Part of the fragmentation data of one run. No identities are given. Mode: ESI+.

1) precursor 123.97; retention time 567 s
83.06: 10
123.94: 8
123.96: 48
124.09: 999

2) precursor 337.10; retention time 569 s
90.98: 33
135.01: 22
140.07: 23
184.89: 46
198.96: 23
203.03: 28
220.96: 27
224.89: 24
235.25: 40
238.98: 24
252.87: 26
267.95: 36
335.32: 27
337.11: 999

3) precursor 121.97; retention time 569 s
121.97: 999
122.09: 113

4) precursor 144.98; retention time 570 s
121.97: 999
123.96: 48
131.96: 121
144.98: 254

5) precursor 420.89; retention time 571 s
80.95: 412
82.95: 128
90.98: 312
216.92: 428
218.92: 234
226.95: 783
282.99: 100
321.15: 91
353.80: 165
418.98: 87
419.38: 84
420.99: 94
421.20: 134
421.24: 999

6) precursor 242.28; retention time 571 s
85.10: 61
90.97: 63
107.97: 124
142.97: 45
175.96: 63
178.31: 40
184.89: 63
230.44: 45
242.01: 71
242.12: 55
242.22: 76
242.29: 999
242.57: 55

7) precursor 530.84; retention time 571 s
90.98: 147
158.96: 362
190.97: 30
195.06: 42
226.92: 43
226.95: 999
227.96: 51
289.07: 30
294.93: 35
295.89: 30
298.88: 52
362.92: 43
369.41: 42
450.97: 31

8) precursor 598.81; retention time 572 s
130.82: 96
158.97: 590
226.91: 90
226.95: 999
246.88: 93
294.94: 203
326.91: 90
362.93: 420
363.89: 104
430.92: 172
472.87: 96
489.79: 150
595.38: 90
596.61: 93

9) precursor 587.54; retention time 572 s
80.95: 232
107.97: 93
158.96: 160
190.90: 115
216.92: 237
226.95: 152
320.86: 88
352.91: 200
408.99: 96
584.40: 152
584.74: 146
585.06: 109
587.45: 123
587.55: 999

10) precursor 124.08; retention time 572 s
83.06: 21
117.69: 15
123.93: 8
123.97: 45
124.09: 999
124.12: 13

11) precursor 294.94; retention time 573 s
80.94: 65
90.98: 999
91.98: 43
158.92: 30
158.96: 500
198.05: 33
226.95: 515
228.95: 45
275.00: 48
293.17: 78
293.20: 48
295.11: 45
295.28: 35

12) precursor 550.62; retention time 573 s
80.95: 30
90.98: 31
207.76: 23
216.92: 58
226.95: 33
271.10: 23
282.29: 24
298.35: 111
299.35: 50
345.18: 28
461.01: 26
550.37: 38
550.63: 999
550.97: 30

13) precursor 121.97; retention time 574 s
121.08: 49
121.96: 999
122.07: 64
122.09: 84

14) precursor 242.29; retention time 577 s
85.10: 102
90.98: 33
107.96: 75
115.05: 41
130.97: 48
133.98: 39
175.03: 44
175.95: 73
184.88: 39
228.89: 33
242.28: 999

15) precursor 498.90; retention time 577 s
90.98: 405
92.21: 94
135.00: 103
158.96: 551
197.00: 111
226.95: 999
284.81: 83
362.93: 214
430.91: 94
430.97: 108
454.97: 88
479.01: 88
496.33: 223
496.83: 111

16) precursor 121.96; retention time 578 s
105.93: 47
121.97: 999
122.07: 91
122.09: 88

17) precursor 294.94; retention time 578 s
85.10: 32
90.98: 999
91.98: 37
158.96: 738
159.98: 34
226.95: 517
227.94: 31
227.96: 46
235.24: 23
295.12: 32
295.14: 58
295.18: 41

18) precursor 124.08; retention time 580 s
82.06: 10
83.05: 15
123.88: 9
123.96: 105
124.04: 7
124.09: 999

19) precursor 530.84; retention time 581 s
90.98: 282
158.96: 248
176.04: 34
180.12: 44
184.89: 34
200.95: 35
226.95: 999
227.95: 89
241.90: 48
243.93: 34
252.87: 37
295.93: 35
362.91: 33
418.91: 36

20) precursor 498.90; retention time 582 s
80.95: 59
90.97: 292
133.98: 43
140.97: 48
158.97: 284
190.90: 48
226.95: 999
234.08: 46
243.14: 59
294.94: 49
426.94: 57
433.01: 44
441.23: 49
454.94: 64

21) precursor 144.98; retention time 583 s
121.97: 999
122.97: 32
123.96: 45
131.96: 150
144.98: 249

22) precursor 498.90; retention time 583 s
90.98: 365
101.06: 62
158.96: 472
167.92: 57
184.89: 71
226.95: 999
255.14: 60
302.78: 57
315.84: 55
326.87: 60
362.93: 179
388.85: 67
495.80: 66
496.34: 100

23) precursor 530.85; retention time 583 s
90.98: 148
156.96: 29
158.96: 310
226.95: 999
270.96: 26
294.93: 46
296.87: 28
297.19: 30
326.96: 31
345.09: 30
347.88: 29
362.93: 46
415.84: 28
466.99: 33

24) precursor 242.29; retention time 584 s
85.10: 38
90.98: 51
107.97: 241
153.09: 40
172.98: 49
238.88: 49
242.25: 158
242.29: 999

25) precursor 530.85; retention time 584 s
89.00: 22
90.98: 187
152.02: 22
158.96: 329
166.10: 22
172.04: 24
226.95: 999
227.03: 29
227.96: 50
295.95: 28
331.18: 24
340.97: 27
350.97: 22
362.93: 73

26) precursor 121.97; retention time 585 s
116.97: 68
121.97: 999
122.09: 156

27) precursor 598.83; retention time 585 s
90.98: 209
158.96: 304
160.98: 82
200.95: 124
226.95: 999
294.95: 72
295.09: 67
336.94: 84
362.93: 344
363.96: 68
411.00: 70
430.92: 124
596.51: 74
597.31: 70

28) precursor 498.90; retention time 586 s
90.98: 256
158.96: 338
159.96: 47
218.92: 40
224.03: 40
226.95: 999
227.95: 46
229.00: 39
247.71: 43
252.87: 61
283.99: 67
328.89: 52
362.93: 163
497.30: 50

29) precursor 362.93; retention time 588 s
90.98: 527
156.99: 21
158.96: 724
172.98: 25
176.97: 24
226.95: 999
356.00: 24
361.14: 39

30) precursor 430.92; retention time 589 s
90.98: 240
158.96: 265
190.90: 21
192.90: 23
195.72: 21
226.89: 39
226.95: 999
294.94: 55
362.92: 22
417.22: 21
428.31: 36
429.31: 55

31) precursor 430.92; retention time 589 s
90.95: 23
90.98: 328
158.96: 191
184.89: 23
190.02: 22
190.97: 22
226.95: 999
227.96: 50
294.94: 23
319.00: 22
362.93: 66
369.80: 23
429.29: 41
429.33: 49

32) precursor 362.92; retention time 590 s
90.98: 701
158.96: 749
195.01: 40
226.47: 42
226.95: 999
227.96: 36
227.99: 35
228.96: 57
243.14: 44
244.96: 36
292.95: 37
361.14: 55
363.20: 35
363.28: 46

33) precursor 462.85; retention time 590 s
90.98: 790
120.99: 68
158.97: 786
176.98: 89
177.98: 55
198.96: 65
225.42: 55
226.95: 999
227.11: 55
237.15: 82
258.90: 59
259.03: 47
294.93: 66
326.88: 63

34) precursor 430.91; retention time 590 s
90.98: 232
158.97: 227
226.95: 999
227.95: 40
260.94: 20
294.94: 56
362.92: 41
429.20: 20
429.29: 30
429.33: 27
431.30: 24

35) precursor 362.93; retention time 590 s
80.95: 43
87.04: 28
90.98: 529
91.12: 33
158.96: 655
170.94: 31
184.88: 29
226.92: 30
226.95: 999
227.94: 36
293.19: 23
361.16: 27
361.19: 26
363.17: 47

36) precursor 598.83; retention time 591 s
90.98: 180
158.96: 430
184.90: 60
226.91: 66
226.95: 999
227.14: 66
235.97: 86
246.05: 72
258.91: 64
259.90: 82
294.94: 176
362.93: 364
430.91: 122
460.87: 68

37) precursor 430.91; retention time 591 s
80.95: 23
90.98: 262
130.00: 22
158.96: 207
226.91: 36
226.95: 999
227.96: 32
294.94: 32
362.92: 33
429.32: 50

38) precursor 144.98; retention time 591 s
117.98: 20
121.97: 999
122.97: 37
123.97: 39
131.96: 122
144.98: 335

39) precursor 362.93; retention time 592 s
90.98: 623
149.03: 30
158.96: 761
214.83: 28
226.91: 32
226.95: 999
226.99: 47
227.96: 58
228.97: 52
229.05: 33
295.90: 38
315.14: 30
320.26: 30
361.13: 52

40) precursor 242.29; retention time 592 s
85.10: 32
90.98: 178
107.97: 55
114.96: 26
144.09: 28
151.99: 31
172.98: 25
175.94: 24
190.99: 36
233.89: 35
242.16: 25
242.24: 40
242.29: 999
242.56: 22

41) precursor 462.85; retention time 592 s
90.97: 356
107.97: 34
132.99: 37
158.93: 58
158.96: 701
159.96: 31
208.89: 31
226.95: 999
228.95: 33
326.88: 52
328.89: 33
354.98: 33
394.02: 54
394.99: 53

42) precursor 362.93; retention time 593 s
86.00: 43
87.98: 37
90.98: 989
129.99: 43
158.96: 752
159.01: 34
159.96: 34
222.96: 38
226.95: 999
227.96: 136
296.09: 37
318.00: 37
343.23: 30
361.15: 56

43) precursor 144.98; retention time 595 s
121.97: 999
122.97: 33
123.96: 56
131.96: 114
144.98: 246

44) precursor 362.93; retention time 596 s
90.98: 732
108.99: 30
135.34: 28
158.86: 32
158.96: 800
161.02: 24
226.92: 22
226.95: 999
227.95: 23
297.97: 21
361.15: 57

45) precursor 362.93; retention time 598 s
82.95: 31
90.98: 590
115.08: 29
158.97: 703
159.97: 43
185.49: 35
226.95: 999
227.96: 31
280.96: 28
297.03: 21
322.97: 69

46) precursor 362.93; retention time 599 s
90.98: 594
91.98: 39
103.56: 51
107.96: 37
158.97: 910
184.89: 41
205.18: 33
226.90: 36
226.95: 999
227.96: 78
228.03: 39
322.18: 39
361.15: 58
363.20: 32

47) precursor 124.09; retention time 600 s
83.06: 35
84.06: 15
103.38: 25
123.96: 78
124.04: 12
124.09: 999

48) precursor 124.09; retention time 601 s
95.06: 14
107.06: 14
117.58: 17
123.96: 110
124.09: 999
124.14: 10

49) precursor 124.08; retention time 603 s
83.06: 26
90.00: 14
104.96: 8
123.96: 52
124.04: 22
124.05: 25
124.09: 999

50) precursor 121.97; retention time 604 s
95.06: 37
121.97: 999
122.08: 33
122.10: 106

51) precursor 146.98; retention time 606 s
121.97: 75
123.96: 999
124.96: 28
133.93: 20
133.96: 134
146.98: 330
147.06: 22
147.09: 39

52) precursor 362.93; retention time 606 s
77.92: 32
90.98: 618
92.98: 21
158.96: 580
159.97: 22
165.00: 29
184.89: 22
226.36: 30
226.95: 999
227.96: 22
255.98: 22
363.18: 21

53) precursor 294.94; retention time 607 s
81.03: 30
90.98: 999
158.97: 670
159.97: 29
226.95: 823
227.48: 37
227.96: 34
228.03: 26
295.21: 38

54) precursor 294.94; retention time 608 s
90.98: 999
91.98: 46
107.97: 25
108.99: 47
145.30: 31
158.96: 794
180.05: 29
195.33: 36
226.92: 56
226.95: 735
226.99: 40
227.95: 61
293.17: 30
295.17: 38

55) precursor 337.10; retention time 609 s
135.00: 45
137.13: 27
154.55: 47
203.06: 32
204.05: 36
223.07: 27
236.81: 34
268.96: 48
276.94: 39
290.09: 29
335.25: 33
337.03: 33
337.10: 999
337.20: 48

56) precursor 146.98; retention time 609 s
121.97: 66
122.97: 56
123.96: 999
124.96: 21
133.96: 109
146.98: 208

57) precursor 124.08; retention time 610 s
83.06: 6
84.04: 10
87.25: 11
99.30: 11
109.04: 9
115.96: 8
123.96: 31
124.09: 999

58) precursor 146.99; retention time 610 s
80.05: 26
80.95: 30
92.93: 29
121.97: 97
122.97: 81
123.96: 999
124.97: 30
133.96: 152
146.98: 279

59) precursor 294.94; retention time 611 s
90.98: 999
104.01: 24
158.85: 22
158.97: 832
169.04: 23
212.15: 22
216.65: 23
226.95: 680
228.95: 21
254.16: 22

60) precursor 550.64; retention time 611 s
87.98: 28
90.98: 34
216.92: 49
226.97: 33
227.96: 22
243.94: 41
279.13: 21
298.35: 73
299.35: 23
323.01: 22
390.98: 23
406.70: 22
471.03: 22
550.63: 999

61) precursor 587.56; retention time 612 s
80.95: 70
90.98: 78
158.96: 83
159.97: 57
216.93: 187
226.95: 85
227.27: 59
352.91: 118
381.07: 63
540.93: 72
543.35: 65
554.39: 78
587.41: 83
587.55: 999

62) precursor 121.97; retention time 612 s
82.07: 66
121.97: 999
122.06: 156
122.07: 149

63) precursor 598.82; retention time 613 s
106.96: 62
158.97: 348
190.02: 57
200.95: 125
226.95: 999
227.95: 66
294.94: 225
326.87: 54
362.93: 334
394.90: 54
404.91: 96
430.92: 141
465.01: 55
596.62: 64

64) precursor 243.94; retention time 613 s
85.10: 116
90.97: 129
107.97: 289
118.97: 73
124.09: 60
161.97: 83
175.96: 163
179.98: 93
227.15: 63
242.29: 999
244.29: 76

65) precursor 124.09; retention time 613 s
83.06: 13
84.07: 13
95.06: 6
96.95: 10
121.90: 9
123.97: 39
124.04: 5
124.09: 999

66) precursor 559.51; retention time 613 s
90.98: 137
158.96: 507
216.80: 122
216.91: 101
216.92: 248
226.95: 300
355.96: 88
362.92: 114
420.88: 135
424.94: 111
457.27: 96
512.34: 119
559.38: 388
559.52: 999

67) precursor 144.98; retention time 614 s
121.97: 999
123.97: 42
131.96: 128
144.98: 213

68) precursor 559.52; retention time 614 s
80.95: 129
90.98: 186
158.97: 98
180.75: 83
216.92: 206
226.95: 418
256.97: 88
326.88: 93
352.89: 116
371.95: 80
422.87: 75
515.33: 85
559.38: 258
559.52: 999

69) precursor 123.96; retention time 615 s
82.93: 13
83.06: 29
90.97: 16
97.08: 11
115.96: 11
123.97: 60
124.04: 24
124.09: 999

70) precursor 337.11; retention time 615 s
115.96: 29
125.14: 47
161.24: 46
193.09: 35
200.95: 27
204.98: 40
213.11: 43
261.18: 30
269.13: 41
335.15: 49
335.26: 35
335.31: 29
337.10: 999
337.21: 37

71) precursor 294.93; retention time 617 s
90.98: 999
91.98: 45
123.04: 27
137.06: 22
152.15: 30
158.96: 863
159.96: 25
161.10: 34
200.90: 23
226.95: 776
227.95: 38
228.96: 28
262.16: 32
295.16: 37

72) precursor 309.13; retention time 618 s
100.11: 54
124.09: 78
148.05: 61
163.15: 76
172.04: 50
172.98: 144
239.15: 52
240.97: 61
244.02: 68
258.98: 47
307.15: 132
307.21: 47
309.02: 57
309.13: 999

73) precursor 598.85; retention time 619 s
90.98: 239
132.97: 56
158.96: 507
226.95: 999
227.95: 54
235.96: 68
241.01: 56
294.94: 61
362.93: 349
430.23: 56
430.92: 216
511.37: 85
532.94: 58
596.59: 70

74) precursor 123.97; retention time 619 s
84.09: 12
123.96: 118
124.04: 32
124.09: 999

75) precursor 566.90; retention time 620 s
90.98: 111
158.94: 46
158.96: 300
189.05: 46
226.95: 999
227.95: 69
282.28: 44
294.95: 47
296.96: 42
362.93: 536
430.92: 263
431.92: 40
564.65: 37
566.64: 41

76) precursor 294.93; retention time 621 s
80.95: 21
90.98: 909
158.96: 999
161.19: 25
188.03: 25
195.10: 23
221.12: 33
225.00: 21
226.02: 22
226.95: 556
227.95: 27
294.94: 24
295.15: 75

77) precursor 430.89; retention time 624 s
90.98: 248
91.98: 29
158.96: 324
226.91: 45
226.95: 999
227.96: 21
228.96: 32
294.95: 34
308.98: 23
362.93: 44
403.03: 20
429.27: 44
431.29: 20

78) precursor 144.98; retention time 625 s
121.97: 999
122.97: 32
131.96: 118
144.98: 244

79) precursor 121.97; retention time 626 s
90.94: 44
121.97: 999
122.06: 57
122.07: 40
122.09: 76

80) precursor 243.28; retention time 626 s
85.10: 443
90.98: 358
99.11: 118
107.97: 818
115.96: 203
135.76: 166
175.08: 187
177.05: 118
224.00: 107
226.76: 155
243.09: 101
243.29: 999

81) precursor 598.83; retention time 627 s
90.97: 225
120.99: 88
158.97: 525
163.00: 81
196.98: 84
226.95: 999
227.96: 81
328.94: 84
362.93: 404
430.90: 81
431.91: 105
460.86: 107
465.01: 84
486.95: 86

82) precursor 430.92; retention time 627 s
90.98: 377
158.97: 317
159.97: 28
177.31: 22
226.95: 999
227.29: 22
227.96: 42
228.95: 30
294.94: 48
311.29: 23
382.17: 22
428.99: 23
429.33: 28

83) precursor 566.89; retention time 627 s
90.98: 167
158.96: 401
226.95: 999
228.96: 50
294.94: 116
343.23: 38
362.93: 622
364.06: 39
364.94: 41
430.91: 513
431.89: 39
500.24: 35
548.53: 52
565.27: 43

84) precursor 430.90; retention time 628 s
90.98: 237
158.96: 236
226.95: 999
227.95: 55
362.93: 21
428.31: 26
428.96: 21
429.29: 25

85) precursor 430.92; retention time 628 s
90.97: 159
158.94: 27
158.97: 258
226.95: 999
294.94: 29
362.93: 23

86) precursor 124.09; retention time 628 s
83.06: 9
89.25: 13
92.93: 8
107.06: 20
108.07: 10
123.96: 59
124.04: 19
124.09: 999

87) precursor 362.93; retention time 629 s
90.98: 680
107.09: 26
156.99: 24
158.96: 740
159.97: 30
176.97: 23
226.92: 59
226.95: 999
227.96: 47
361.16: 33

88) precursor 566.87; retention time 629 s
90.96: 64
90.98: 128
158.96: 434
226.82: 66
226.95: 999
287.07: 71
294.93: 190
296.96: 84
310.31: 64
362.93: 578
422.89: 67
430.84: 69
430.92: 277
544.03: 67

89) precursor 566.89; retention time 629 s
90.98: 118
158.96: 218
170.03: 29
226.92: 56
226.95: 999
227.95: 40
294.94: 239
313.33: 33
362.93: 739
363.94: 63
430.92: 244
432.92: 32
524.01: 31
566.97: 31

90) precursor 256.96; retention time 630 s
90.98: 999
116.99: 59
120.98: 119
138.09: 76
147.02: 178
160.09: 93
188.97: 62
189.03: 121
190.96: 62
212.15: 56
255.16: 90
257.06: 85
257.10: 56
257.13: 59

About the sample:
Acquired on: impact
Method: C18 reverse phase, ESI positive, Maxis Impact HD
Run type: blank
Study: Malawi Legume Study
